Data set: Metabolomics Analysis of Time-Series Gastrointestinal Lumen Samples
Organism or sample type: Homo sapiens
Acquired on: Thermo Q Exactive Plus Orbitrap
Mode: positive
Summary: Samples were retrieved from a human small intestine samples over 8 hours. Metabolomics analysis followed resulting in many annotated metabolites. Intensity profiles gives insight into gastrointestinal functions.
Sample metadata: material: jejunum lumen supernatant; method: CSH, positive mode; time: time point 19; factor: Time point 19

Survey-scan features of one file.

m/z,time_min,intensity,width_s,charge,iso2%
198.958,4.82,1.0e5,3,-,-
214.063,4.83,1.3e5,12,-,-
626.351,4.83,9.3e4,3,-,-
243.244,4.83,9.1e4,13,-,-
252.047,4.83,2.4e5,30,-,-
159.027,4.83,1.2e5,21,-,-
354.896,4.83,1.1e5,3,-,-
196.121,4.83,9.8e4,16,-,-
280.891,4.83,9.4e4,2,-,-
140.998,4.83,9.3e4,5,-,-
214.109,4.84,3.7e5,6,-,-
415.274,4.84,2.3e5,32,-,-
196.181,4.84,1.9e5,7,-,-
198.197,4.84,1.4e5,7,-,-
215.106,4.84,1.2e5,7,-,-
209.202,4.84,9.7e4,2,-,-
482.858,4.84,8.6e4,3,-,-
237.077,4.86,1.3e5,17,-,-
352.247,4.86,1.0e5,3,-,-
480.397,4.86,1.8e5,14,-,-
214.068,4.86,1.6e5,11,-,-
124.087,4.86,1.1e5,10,-,-
490.872,4.86,8.2e4,6,-,-
304.262,4.87,1.3e5,3,-,-
494.413,4.88,1.6e5,10,-,-
294.244,4.88,1.3e5,11,-,-
215.036,4.88,9.0e4,16,-,-
256.047,4.88,8.2e4,6,-,-
398.899,4.89,1.9e5,12,-,-
220.052,4.89,1.5e5,7,-,-
297.263,4.89,1.2e5,5,-,-
157.991,4.89,8.5e4,3,-,-
164.921,4.89,8.1e4,3,-,-
298.275,4.89,1.6e5,3,-,-
450.359,4.89,1.3e5,9,-,-
142.160,4.89,1.2e5,4,-,-
401.375,4.89,1.0e5,3,-,-
420.887,4.90,3.1e5,44,-,-
225.210,4.90,2.3e5,45,-,-
755.559,4.90,1.6e5,5,1,-
243.943,4.90,9.5e4,12,-,-
716.570,4.91,1.8e5,2,-,-
359.328,4.91,1.3e5,5,-,-
738.552,4.91,1.2e5,3,-,-
410.858,4.91,1.1e5,7,-,-
383.365,4.91,1.1e5,8,-,-
706.541,4.91,9.9e4,3,-,-
339.347,4.91,8.8e4,4,-,-
158.064,4.91,8.4e4,6,-,-
144.139,4.91,8.2e4,3,-,-
369.353,4.92,5.1e5,4,1,-
214.106,4.92,4.4e5,21,-,-
196.181,4.92,1.7e5,4,-,-
381.300,4.92,8.6e4,5,-,-
397.380,4.92,8.5e4,11,-,-
241.175,4.92,2.1e5,9,-,-
422.328,4.92,1.4e5,9,-,-
291.244,4.92,1.1e5,4,-,-
478.845,4.93,1.2e5,8,-,-
304.896,4.93,8.4e4,9,-,-
540.892,4.94,3.1e5,43,-,-
602.863,4.94,1.2e5,5,-,-
416.375,4.94,1.2e5,7,-,-
456.858,4.94,1.1e5,14,-,-
152.948,4.94,9.5e4,4,-,-
534.454,4.94,9.4e4,4,1,-
239.150,4.94,8.9e4,15,-,-
385.380,4.94,8.8e4,6,-,-
246.244,4.94,8.6e4,6,-,-
199.184,4.94,8.1e4,21,-,-
252.047,4.95,2.9e5,9,-,-
140.069,4.95,1.9e5,8,-,-
336.252,4.95,1.6e5,11,-,-
196.162,4.95,1.5e5,6,-,-
140.998,4.95,9.7e4,5,-,-
360.325,4.95,8.2e4,5,-,-
140.127,4.95,9.2e4,7,-,-
214.145,4.96,5.1e5,3,-,-
198.134,4.96,8.3e4,6,-,-
142.004,4.97,3.8e5,32,-,-
334.237,4.97,9.9e4,4,-,-
200.953,4.97,8.7e4,3,-,-
186.186,4.97,8.3e4,4,-,-
608.879,4.98,2.4e5,29,-,-
198.197,4.98,1.4e5,5,-,-
302.142,4.98,1.2e5,8,-,-
215.106,4.98,1.1e5,7,-,-
218.921,4.98,1.9e5,44,-,-
315.211,4.98,1.3e5,9,-,-
214.116,4.98,9.8e4,6,-,-
218.152,4.98,9.6e4,5,-,-
214.071,4.99,3.0e5,18,-,-
195.186,4.99,1.0e5,2,-,-
619.382,4.99,1.0e5,3,-,-
603.408,5.00,4.8e5,3,1,-
320.257,5.00,3.2e5,45,1,-
598.453,5.00,2.5e5,3,1,-
626.483,5.00,1.9e5,3,-,-
178.123,5.00,1.4e5,6,-,-
366.374,5.00,1.3e5,2,-,-
